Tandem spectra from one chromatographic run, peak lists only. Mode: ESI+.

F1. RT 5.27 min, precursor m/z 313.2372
107.0858 : 37
109.1014 : 74
119.0857 : 33
121.1012 : 48
123.1169 : 35
125.0958 : 28
127.1115 : 27
133.1010 : 33
135.1169 : 29
137.0960 : 25
141.1274 : 55
155.1068 : 26
169.1220 : 34
207.1379 : 42
231.2104 : 26
249.2214 : 55
277.2153 : 61
313.2378 : 100

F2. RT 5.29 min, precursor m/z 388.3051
102.0552 : 41
109.1016 : 7
114.0551 : 28
118.0500 : 21
130.0499 : 4
132.0653 : 9
264.2678 : 3
292.2636 : 4
294.2795 : 7
310.2732 : 4
322.2726 : 9
323.2813 : 8
340.2840 : 35
341.2912 : 3
353.2917 : 25
358.2938 : 10
370.2943 : 17
388.3050 : 100

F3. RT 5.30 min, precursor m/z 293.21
107.0857 : 14
109.1015 : 14
121.1010 : 13
127.1118 : 25
130.9789 : 28
131.0855 : 14
149.0960 : 37
150.9837 : 25
151.1115 : 26
163.1115 : 20
179.1427 : 25
182.9738 : 18
212.9840 : 26
235.0048 : 12
247.2053 : 100
253.0151 : 24
275.2005 : 30
293.2102 : 63

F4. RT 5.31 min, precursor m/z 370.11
105.0338 : 100
106.0371 : 4
130.9790 : 3
163.0751 : 52
164.0782 : 2
182.9737 : 2
235.0045 : 8
253.0152 : 12
278.2195 : 4
317.0103 : 3
357.0410 : 7

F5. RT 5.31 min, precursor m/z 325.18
107.0858 : 2
109.1015 : 5
110.9841 : 3
121.1010 : 3
123.1168 : 3
135.1168 : 2
138.9790 : 31
149.1323 : 2
156.9895 : 100
213.0519 : 18
289.2519 : 4
307.2263 : 2
307.2628 : 4

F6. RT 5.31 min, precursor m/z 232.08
105.0338 : 100
106.0371 : 3
160.9903 : 2
179.0013 : 14
197.0119 : 61
215.0224 : 23

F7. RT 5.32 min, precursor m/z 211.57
105.0338 : 100
106.0370 : 3
160.9902 : 3
179.0012 : 19
197.0119 : 76
198.0151 : 2

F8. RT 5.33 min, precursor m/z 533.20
105.0338 : 100
106.0370 : 2
163.0751 : 59
164.0784 : 2
197.0119 : 9
215.0224 : 3
341.0690 : 4
359.0801 : 3
362.1269 : 11
381.0999 : 5
399.1100 : 4
503.1367 : 95
504.1404 : 10
521.1471 : 2

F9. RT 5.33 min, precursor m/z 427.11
105.0338 : 89
109.1015 : 7
157.1010 : 4
159.1162 : 4
163.0751 : 62
179.0014 : 19
197.0118 : 100
215.0225 : 33
237.0435 : 14
255.0536 : 5
265.0372 : 6
283.0479 : 4
295.0848 : 12
341.0689 : 6
399.1108 : 43
409.3493 : 8
417.1208 : 5
427.1057 : 62

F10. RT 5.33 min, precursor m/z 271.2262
107.0857 : 16
109.1014 : 100
111.1170 : 47
121.1013 : 39
123.1169 : 63
133.1010 : 28
135.1167 : 39
137.1324 : 33
147.1167 : 33
149.1323 : 18
151.1479 : 20
161.1323 : 28
175.1482 : 15
207.2105 : 33
217.1950 : 39
225.2207 : 19
235.2056 : 21
271.2265 : 22

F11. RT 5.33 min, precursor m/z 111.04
111.0444 : 42
111.0807 : 100
111.0916 : 51

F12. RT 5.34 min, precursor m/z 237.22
107.0857 : 40
109.1014 : 47
111.0807 : 13
111.1171 : 18
113.0963 : 4
121.1013 : 69
123.1169 : 39
125.0958 : 8
135.1168 : 80
137.1323 : 22
139.1116 : 11
149.1323 : 53
153.1274 : 6
163.1480 : 35
177.1638 : 13
219.0901 : 6
219.2104 : 95
237.2209 : 100

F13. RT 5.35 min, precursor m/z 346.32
105.0337 : 100
106.0371 : 67
107.0391 : 25
108.0418 : 4
123.1172 : 5
125.0970 : 3
149.0588 : 5
163.0750 : 67
164.0785 : 85
165.0809 : 55
165.1257 : 3
166.0832 : 30
327.1838 : 5

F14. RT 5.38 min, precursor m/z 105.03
103.0546 : 3
105.0338 : 100

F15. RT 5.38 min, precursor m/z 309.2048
107.0858 : 6
109.1014 : 10
119.0857 : 7
125.0598 : 7
127.1118 : 5
133.1014 : 5
147.0803 : 7
151.1115 : 16
165.1271 : 5
175.1114 : 5
179.1064 : 35
193.1221 : 39
207.1367 : 5
245.1896 : 100
263.2001 : 41
273.1844 : 8
291.1948 : 51
309.2061 : 18

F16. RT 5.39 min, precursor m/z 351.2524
105.0701 : 43
107.0858 : 75
109.1013 : 79
119.0854 : 42
121.1014 : 50
123.1168 : 31
125.0960 : 31
133.1010 : 70
135.1165 : 53
147.1168 : 63
149.1323 : 46
151.1116 : 77
161.1324 : 44
163.1482 : 29
175.1476 : 30
259.2057 : 29
277.2159 : 100
351.2510 : 48

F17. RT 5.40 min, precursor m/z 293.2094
105.0700 : 10
107.0858 : 11
109.1012 : 9
119.0855 : 10
121.1013 : 8
123.0804 : 10
133.1010 : 11
135.0803 : 13
141.1271 : 13
147.1166 : 8
149.0957 : 13
151.0752 : 8
151.1115 : 27
163.1118 : 10
177.1274 : 10
247.2053 : 66
275.2003 : 22
293.2088 : 100

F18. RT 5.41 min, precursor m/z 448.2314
105.0337 : 35
149.0595 : 43
163.0751 : 100

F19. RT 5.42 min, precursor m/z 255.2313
107.0856 : 66
109.1015 : 51
111.0807 : 38
111.1170 : 18
115.0753 : 10
121.1013 : 75
123.1169 : 30
125.0963 : 53
135.1166 : 100
137.1325 : 26
139.1117 : 36
149.1324 : 79
153.1274 : 40
163.1478 : 58
167.1432 : 20
177.1635 : 19
219.2103 : 80
237.2214 : 31

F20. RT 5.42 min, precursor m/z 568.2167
105.0337 : 12
149.0595 : 100
193.0856 : 13

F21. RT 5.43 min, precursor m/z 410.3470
105.0338 : 4
117.0909 : 3
133.0858 : 100
151.0962 : 8
155.1792 : 5
177.1118 : 19
195.1229 : 7
239.1485 : 24
393.3199 : 4

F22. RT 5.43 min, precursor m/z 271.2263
107.0858 : 29
109.1014 : 46
111.1171 : 28
113.0963 : 100
119.0855 : 15
121.1011 : 27
123.1168 : 24
127.1121 : 19
133.1011 : 33
135.1170 : 20
137.1322 : 14
141.1270 : 12
147.1165 : 24
161.1323 : 21
207.2102 : 11
217.1948 : 43
225.2210 : 14
235.2051 : 10

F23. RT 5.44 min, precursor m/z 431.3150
105.0338 : 55
105.0700 : 5
107.0859 : 10
109.1013 : 13
121.1012 : 12
123.1165 : 5
133.1013 : 10
135.1167 : 5
147.1168 : 11
149.0595 : 54
157.1007 : 12
159.1165 : 14
163.0751 : 65
253.1943 : 57
260.1634 : 5
271.2052 : 100
395.3319 : 18
413.3040 : 16

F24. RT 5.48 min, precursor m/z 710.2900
105.0338 : 16
106.0371 : 2
163.0751 : 17
164.0786 : 5
243.0989 : 3
244.1023 : 2
365.1354 : 49
366.1388 : 100
367.1413 : 98
368.1440 : 48

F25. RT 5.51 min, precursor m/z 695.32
105.0338 : 29
163.0752 : 57
235.0043 : 5
253.0155 : 8
293.0462 : 9
311.0570 : 19
331.1350 : 2
333.1508 : 9
335.1662 : 100
339.0305 : 3
353.1768 : 35
397.0724 : 7
415.0824 : 6
677.3147 : 6

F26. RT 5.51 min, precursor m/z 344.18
105.0338 : 100
106.0371 : 52
163.0752 : 97
164.0786 : 94

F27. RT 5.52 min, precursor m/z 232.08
105.0338 : 100
106.0370 : 3
160.9902 : 2
163.0750 : 8
179.0012 : 12
197.0119 : 59
215.0223 : 22

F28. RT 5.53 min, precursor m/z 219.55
105.0338 : 100
106.0372 : 5
130.9789 : 3
150.9840 : 14
163.1112 : 6
182.9740 : 7
191.0153 : 5
194.9742 : 4
197.0122 : 4
200.9843 : 3
203.1427 : 4
209.0257 : 4
212.9843 : 14

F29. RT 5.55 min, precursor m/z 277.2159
105.0702 : 50
107.0858 : 64
109.0650 : 22
109.1013 : 39
119.0856 : 34
121.1011 : 31
125.0962 : 20
133.1011 : 54
135.1168 : 29
147.1165 : 37
149.1326 : 20
151.1116 : 100
161.1320 : 37
165.1272 : 48
175.1480 : 15
179.1430 : 19
231.2105 : 17
277.2158 : 78

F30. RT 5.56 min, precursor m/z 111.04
111.0442 : 42
111.0806 : 100
111.0920 : 25
111.1171 : 5

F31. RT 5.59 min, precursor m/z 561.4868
109.1013 : 43
121.1012 : 20
123.1169 : 25
133.0858 : 20
137.1324 : 15
151.1478 : 16
165.1635 : 16
293.2469 : 25
307.2624 : 31
321.2784 : 27
391.3560 : 17
405.3721 : 27
419.3878 : 32
449.3618 : 15
463.3775 : 18
525.4666 : 16
543.4761 : 45
561.4865 : 100

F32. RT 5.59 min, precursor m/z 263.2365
105.0701 : 18
107.0858 : 20
109.1014 : 65
119.0856 : 19
121.1012 : 32
123.1169 : 32
133.1011 : 33
135.1167 : 23
137.1322 : 13
147.1167 : 27
149.1324 : 25
161.1323 : 29
163.1478 : 20
165.1636 : 16
175.1480 : 23
189.1636 : 13
245.2260 : 99
263.2365 : 100

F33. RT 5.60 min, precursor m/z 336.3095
107.0705 : 4
111.1170 : 3
113.1326 : 3
133.0858 : 34
151.0963 : 100
319.2827 : 5
334.1543 : 4

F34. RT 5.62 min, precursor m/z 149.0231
105.0338 : 10
111.0442 : 1
121.0285 : 16
121.0395 : 2
149.0231 : 100

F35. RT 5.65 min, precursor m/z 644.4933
111.1170 : 9
113.1324 : 3
117.0911 : 13
131.0702 : 5
133.0858 : 100
177.1120 : 21
221.1381 : 2

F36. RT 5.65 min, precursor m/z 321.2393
109.0378 : 2
118.9805 : 3
257.1420 : 60
275.1523 : 86
303.2294 : 21
321.2396 : 100

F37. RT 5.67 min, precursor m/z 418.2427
123.0076 : 9
141.0181 : 41
159.0286 : 48
169.0129 : 62
187.0235 : 100
197.0077 : 3
197.0805 : 3
215.0183 : 33
225.0754 : 8
243.0859 : 8
271.0807 : 6

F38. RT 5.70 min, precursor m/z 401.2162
113.0234 : 3
123.0077 : 25
141.0180 : 88
159.0286 : 70
169.0129 : 100
187.0235 : 99
197.0079 : 3
197.0804 : 4
215.0182 : 13
225.0748 : 4
243.0864 : 2

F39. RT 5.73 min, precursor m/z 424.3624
111.1171 : 4
113.1327 : 3
133.0858 : 100
151.0966 : 7
177.1119 : 16
195.1224 : 7
239.1486 : 25
407.3349 : 3

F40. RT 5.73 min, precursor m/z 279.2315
107.0858 : 19
109.1014 : 100
119.0858 : 11
121.1012 : 22
123.1169 : 45
125.0962 : 11
127.1118 : 15
133.1011 : 8
135.1168 : 25
137.1324 : 14
147.1166 : 9
149.0233 : 31
149.1322 : 11
155.1431 : 8
169.1222 : 95
173.1323 : 9
261.2206 : 10
279.2316 : 37

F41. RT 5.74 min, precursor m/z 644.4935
111.1172 : 5
113.1326 : 3
117.0912 : 11
131.0701 : 4
133.0859 : 100
169.1946 : 4
177.1120 : 23

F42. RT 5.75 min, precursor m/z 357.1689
105.0337 : 59
105.0700 : 3
109.0648 : 2
119.0492 : 88
149.0597 : 5
163.0751 : 80
177.0907 : 100
191.1062 : 4

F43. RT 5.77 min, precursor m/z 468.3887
111.1171 : 5
113.1325 : 3
117.0912 : 3
133.0858 : 100
151.0965 : 2
169.1953 : 2
177.1120 : 23
195.1228 : 5
239.1483 : 5
283.1744 : 11

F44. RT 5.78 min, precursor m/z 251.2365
107.0856 : 8
109.1014 : 36
111.1171 : 2
121.1011 : 18
123.1168 : 6
135.1166 : 11
141.1271 : 13
149.1325 : 3
151.1478 : 11
153.1271 : 3
169.1584 : 100
183.1744 : 4
195.1744 : 3
233.2269 : 4
251.2364 : 46

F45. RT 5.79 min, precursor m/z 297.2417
107.0858 : 5
109.1013 : 8
121.1012 : 8
123.1169 : 5
135.1167 : 7
141.1270 : 6
149.1321 : 2
151.1480 : 3
153.1271 : 11
169.1225 : 2
169.1584 : 22
183.1377 : 100
233.2262 : 3
251.2362 : 19
261.2203 : 2
279.2313 : 5

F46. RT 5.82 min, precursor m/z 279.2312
107.0858 : 50
109.1013 : 50
111.0808 : 13
121.1013 : 58
123.1167 : 20
131.0855 : 15
135.0805 : 14
135.1168 : 67
137.1325 : 15
149.0965 : 11
149.1326 : 19
153.1272 : 100
159.1164 : 10
173.1324 : 10
233.2270 : 12
243.2101 : 11
261.2203 : 20
279.2310 : 25

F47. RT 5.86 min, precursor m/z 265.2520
107.0858 : 25
109.1014 : 61
111.0807 : 12
111.1170 : 32
121.1012 : 58
123.1168 : 28
125.0963 : 7
135.1167 : 67
137.1325 : 12
139.1115 : 7
149.1323 : 46
151.1478 : 13
163.1479 : 31
165.1635 : 11
177.1635 : 22
191.1793 : 12
247.2416 : 78
265.2521 : 100

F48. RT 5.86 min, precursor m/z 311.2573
105.0701 : 9
107.0858 : 37
109.1014 : 100
111.0805 : 5
111.1170 : 10
121.1013 : 83
123.1169 : 30
135.0806 : 3
135.1168 : 53
137.1322 : 11
149.1323 : 20
151.1478 : 6
163.1479 : 5
177.1636 : 3
191.1788 : 3
233.2255 : 5
251.2368 : 7
311.2552 : 97

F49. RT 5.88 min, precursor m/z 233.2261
107.0856 : 26
109.1013 : 20
121.1013 : 99
123.1169 : 8
135.1167 : 100
137.1324 : 9
149.1324 : 33
151.1481 : 15
163.1480 : 8
165.1636 : 5
177.1635 : 6
191.1793 : 8
233.2259 : 74

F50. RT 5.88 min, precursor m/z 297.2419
107.0857 : 51
109.1013 : 35
121.1012 : 100
123.1170 : 13
135.1167 : 82
137.1323 : 16
145.1008 : 7
147.1169 : 7
149.0957 : 7
149.1323 : 39
151.1480 : 16
159.1166 : 7
163.1477 : 12
167.1427 : 39
177.1638 : 7
233.2258 : 67
243.2103 : 21
261.2202 : 12

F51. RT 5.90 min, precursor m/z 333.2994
107.0706 : 14
111.1171 : 3
113.1327 : 3
127.1480 : 3
133.0859 : 57
151.0964 : 100
175.8941 : 2
293.8600 : 2

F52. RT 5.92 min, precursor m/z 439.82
102.0679 : 5
111.1173 : 3
113.1327 : 2
117.0912 : 2
124.0807 : 4
133.0859 : 100
134.0892 : 25
151.0963 : 5
177.1121 : 14
178.1147 : 5
195.1221 : 5
196.1260 : 2
239.1485 : 13
240.1519 : 11
422.3545 : 3

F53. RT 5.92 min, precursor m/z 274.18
102.0677 : 1
133.0860 : 1
161.0644 : 5
163.0274 : 1
182.0697 : 1
183.0775 : 16
189.0433 : 1
207.0537 : 3
233.0692 : 4
251.0791 : 2
252.1656 : 2
259.0849 : 1
274.1790 : 100

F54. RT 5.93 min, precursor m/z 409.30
102.0677 : 28
111.0731 : 2
117.0908 : 2
124.0810 : 11
131.0698 : 5
133.0858 : 100
145.1013 : 3
155.0849 : 3
161.1328 : 2
163.0968 : 3
177.1122 : 11
257.0429 : 3
391.3365 : 5

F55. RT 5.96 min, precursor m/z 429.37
107.0857 : 25
109.1014 : 36
121.1012 : 21
123.1169 : 21
133.1011 : 22
135.1167 : 23
145.1010 : 21
147.1167 : 29
149.1323 : 20
157.1010 : 27
159.1166 : 38
173.1322 : 19
175.1115 : 27
253.1943 : 31
271.2049 : 23
393.3511 : 96
411.3625 : 100
429.3729 : 30

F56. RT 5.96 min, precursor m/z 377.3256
107.0705 : 10
111.1170 : 4
133.0859 : 100
151.0963 : 17
177.1119 : 13
195.1226 : 46

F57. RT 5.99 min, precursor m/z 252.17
139.0515 : 6
160.0567 : 2
161.0645 : 56
163.0277 : 3
189.0427 : 3
207.0535 : 5
233.0692 : 10
252.1660 : 100

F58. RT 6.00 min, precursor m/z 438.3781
111.1170 : 5
113.1326 : 3
117.0912 : 2
125.1326 : 2
133.0859 : 100
151.0962 : 8
177.1119 : 18
195.1223 : 7
239.1485 : 26
421.3510 : 3

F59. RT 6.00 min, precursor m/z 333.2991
107.0703 : 16
111.1171 : 4
113.1330 : 3
127.1488 : 3
133.0858 : 68
151.0964 : 100
201.0932 : 2

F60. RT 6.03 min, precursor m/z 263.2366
105.0701 : 16
107.0858 : 26
109.1014 : 55
119.0857 : 26
121.1013 : 31
123.1170 : 30
133.1012 : 44
135.1169 : 26
137.1325 : 13
141.1269 : 12
147.1165 : 35
149.1325 : 23
161.1323 : 28
163.1480 : 20
175.1476 : 24
189.1630 : 12
245.2260 : 100
263.2367 : 98

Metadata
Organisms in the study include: Homo sapiens, Felis catus
Instrument: qExactive
Sample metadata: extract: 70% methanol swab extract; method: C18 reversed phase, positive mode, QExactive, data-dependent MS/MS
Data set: Fermentation Festival Samples GNPS
Repository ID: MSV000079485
